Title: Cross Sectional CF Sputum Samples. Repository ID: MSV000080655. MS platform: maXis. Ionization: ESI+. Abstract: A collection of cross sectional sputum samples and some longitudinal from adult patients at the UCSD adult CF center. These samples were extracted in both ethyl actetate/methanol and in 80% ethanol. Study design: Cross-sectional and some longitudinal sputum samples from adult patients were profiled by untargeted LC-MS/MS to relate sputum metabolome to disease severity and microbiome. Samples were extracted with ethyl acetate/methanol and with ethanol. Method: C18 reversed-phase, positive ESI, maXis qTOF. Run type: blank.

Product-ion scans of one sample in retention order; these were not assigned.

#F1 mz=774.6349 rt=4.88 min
large: 184.0505 | medium: 65.9565,73.0428,86.0555,134.9810,185.0510,196.8497,221.0730,364.9585,419.1687

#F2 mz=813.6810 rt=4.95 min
large: 184.0504 | medium: 167.0057,207.9764,212.0214,241.0874,371.0450,389.8145,391.0440,571.8484,751.5801

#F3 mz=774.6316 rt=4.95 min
large: 184.0518 | medium: 160.1578,185.0537,223.9942,402.0571,427.2045,527.8802,588.8489,722.1132,739.0059

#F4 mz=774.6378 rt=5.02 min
large: 184.0478 | medium: 162.9707,164.9029,185.0548,186.0625,258.8056,293.9371,380.0522,413.1060,718.5974

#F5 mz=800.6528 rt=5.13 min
large: 184.0498,687.0263 | medium: 86.0592,119.1312,194.9782,229.0933,254.8022,322.9718,590.0218,592.5741

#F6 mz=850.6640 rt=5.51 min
large: 184.0488 | medium: 80.9064,132.9556,134.9739,249.2490,292.2248,491.0824,656.8820,720.0947,807.9948

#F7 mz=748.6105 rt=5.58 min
large: 184.0508 | medium: 108.0215,217.0447,316.9551,387.2833,390.2701,438.1669,483.6969,667.5031,748.6140

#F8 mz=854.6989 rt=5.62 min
large: 184.0493,184.0786 | medium: 86.0574,87.0046,120.9569,185.0519,186.0570,430.9148,794.5891,854.6939

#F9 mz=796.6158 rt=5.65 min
large: 184.0508 | medium: 219.1536,340.2922,536.3868,603.5373,605.5469,611.5429,738.5394,786.4342,796.6206

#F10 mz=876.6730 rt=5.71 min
large: 184.0509 | medium: 146.9688,147.9563,185.0576,306.9372,312.0258,409.9718,640.9861,747.7256,810.6892

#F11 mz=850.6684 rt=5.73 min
large: 184.0495 | medium: 162.9704,168.0451,183.8437,185.0555,326.7588,347.2411,570.4081,752.8439,808.0187

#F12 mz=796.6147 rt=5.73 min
large: 184.0515 | medium: 96.9431,133.0747,134.9738,162.9501,339.2837,341.2958,606.5398,737.5475,796.6065
